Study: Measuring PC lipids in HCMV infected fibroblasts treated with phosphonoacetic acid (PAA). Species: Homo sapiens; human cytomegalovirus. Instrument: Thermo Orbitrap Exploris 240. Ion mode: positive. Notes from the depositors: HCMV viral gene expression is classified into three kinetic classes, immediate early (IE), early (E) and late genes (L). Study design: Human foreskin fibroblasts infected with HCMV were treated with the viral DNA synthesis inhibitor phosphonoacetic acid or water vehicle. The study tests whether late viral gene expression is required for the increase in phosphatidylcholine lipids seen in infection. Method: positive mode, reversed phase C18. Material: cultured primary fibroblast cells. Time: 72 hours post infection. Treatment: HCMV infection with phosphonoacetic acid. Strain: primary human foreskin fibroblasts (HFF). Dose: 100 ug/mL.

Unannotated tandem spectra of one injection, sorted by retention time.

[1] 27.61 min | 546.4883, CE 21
# BIG PEAKS (40-100%)
546.488
# MID-SIZE PEAKS (10-40%)
203.085
# SMALL PEAKS (0-10%)
156.139	306.707

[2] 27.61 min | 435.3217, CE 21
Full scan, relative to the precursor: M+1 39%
# BIG PEAKS (40-100%)
50.047	149.024	164.921	223.257	321.661	373.220	391.284

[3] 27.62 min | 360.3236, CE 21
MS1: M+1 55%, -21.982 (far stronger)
# BIG PEAKS (40-100%)
360.324
# SMALL PEAKS (0-10%)
54.258	71.692	73.276	125.295	128.196	158.779	162.466	232.209

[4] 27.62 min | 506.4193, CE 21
# BIG PEAKS (40-100%)
71.927	88.112	102.106	102.128	116.107	226.077

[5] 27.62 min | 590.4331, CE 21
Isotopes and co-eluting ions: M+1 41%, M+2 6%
# BIG PEAKS (40-100%)
102.128
# MID-SIZE PEAKS (10-40%)
77.932	79.074	103.131	219.806	271.289	307.753	442.893

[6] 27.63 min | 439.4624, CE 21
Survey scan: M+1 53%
# BIG PEAKS (40-100%)
178.952	185.049	342.921	415.216

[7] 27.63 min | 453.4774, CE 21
# BIG PEAKS (40-100%)
60.081
# MID-SIZE PEAKS (10-40%)
73.954	94.090	419.501

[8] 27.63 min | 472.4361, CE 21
# BIG PEAKS (40-100%)
55.941	80.948	102.128	259.118	356.386	413.878	414.270

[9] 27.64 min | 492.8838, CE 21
# BIG PEAKS (40-100%)
102.128
# SMALL PEAKS (0-10%)
85.101	103.131

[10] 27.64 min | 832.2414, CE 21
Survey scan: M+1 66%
# BIG PEAKS (40-100%)
299.062	355.070	357.069	747.492
# MID-SIZE PEAKS (10-40%)
91.022	96.081	140.903	278.268	281.050	325.943	356.072	448.808	504.784	544.326	566.457	716.614

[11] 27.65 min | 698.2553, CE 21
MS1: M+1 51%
# BIG PEAKS (40-100%)
221.085	698.256
# MID-SIZE PEAKS (10-40%)
202.857	225.042	239.095	295.104	369.121	503.384	666.249

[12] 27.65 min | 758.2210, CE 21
# BIG PEAKS (40-100%)
758.221
# MID-SIZE PEAKS (10-40%)
221.085	281.051	299.062	355.069	359.029	415.037	429.089	503.108
# SMALL PEAKS (0-10%)
135.862	149.045	157.188	184.074	185.913	225.043	239.095	295.103	341.018

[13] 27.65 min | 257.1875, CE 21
# BIG PEAKS (40-100%)
257.188
# SMALL PEAKS (0-10%)
87.067	100.079	139.084	159.832	180.157	194.009	195.013	196.005	199.803	202.090

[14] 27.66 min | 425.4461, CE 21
# BIG PEAKS (40-100%)
158.964	203.085
# MID-SIZE PEAKS (10-40%)
146.027	213.936	369.278	398.386

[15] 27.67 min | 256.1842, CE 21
# BIG PEAKS (40-100%)
256.184
# SMALL PEAKS (0-10%)
88.076	194.009

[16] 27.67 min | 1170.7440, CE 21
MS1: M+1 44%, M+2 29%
# BIG PEAKS (40-100%)
203.085	237.112	293.175
# MID-SIZE PEAKS (10-40%)
294.178	518.859	820.463	861.714	876.532	969.933	992.896	1154.722

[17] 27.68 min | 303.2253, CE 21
# BIG PEAKS (40-100%)
102.128
# MID-SIZE PEAKS (10-40%)
154.077	229.105

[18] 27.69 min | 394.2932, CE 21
# BIG PEAKS (40-100%)
150.027	209.117	256.978	315.277

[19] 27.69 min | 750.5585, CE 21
# BIG PEAKS (40-100%)
88.112	750.561
# SMALL PEAKS (0-10%)
85.808	91.740	193.291	229.526	232.404	265.320

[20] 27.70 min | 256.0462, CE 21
# BIG PEAKS (40-100%)
194.009	256.046
# SMALL PEAKS (0-10%)
88.076	102.091

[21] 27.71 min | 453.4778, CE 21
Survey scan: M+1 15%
# BIG PEAKS (40-100%)
79.044	208.198	377.720	386.970

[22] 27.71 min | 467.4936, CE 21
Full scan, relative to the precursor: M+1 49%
# BIG PEAKS (40-100%)
61.982	76.051	89.060	103.101	131.130	171.216	204.248

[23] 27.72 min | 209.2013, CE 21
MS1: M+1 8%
# BIG PEAKS (40-100%)
209.201
# SMALL PEAKS (0-10%)
149.023	167.034

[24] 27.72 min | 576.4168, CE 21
# BIG PEAKS (40-100%)
88.112
# MID-SIZE PEAKS (10-40%)
102.128	576.416

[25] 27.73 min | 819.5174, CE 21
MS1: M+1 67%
# BIG PEAKS (40-100%)
105.683	178.162	183.085	341.477	495.640	606.610

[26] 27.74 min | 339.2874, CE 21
# BIG PEAKS (40-100%)
339.288
# SMALL PEAKS (0-10%)
77.985	106.095	152.973	211.817	257.267	304.306	307.878

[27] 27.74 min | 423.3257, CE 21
# BIG PEAKS (40-100%)
423.326
# SMALL PEAKS (0-10%)
207.244	350.791	372.832

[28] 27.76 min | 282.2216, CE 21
# BIG PEAKS (40-100%)
282.222
# SMALL PEAKS (0-10%)
208.177	241.794

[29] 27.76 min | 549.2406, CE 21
# BIG PEAKS (40-100%)
60.671	78.211	94.148	94.707	111.164	114.172	124.260	148.424	171.852	198.499	386.398	462.679

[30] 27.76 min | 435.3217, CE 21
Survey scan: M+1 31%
# BIG PEAKS (40-100%)
57.760	58.367	60.416	67.820	68.606	71.712	110.216	119.007	182.562	192.592	195.678	359.046	435.325
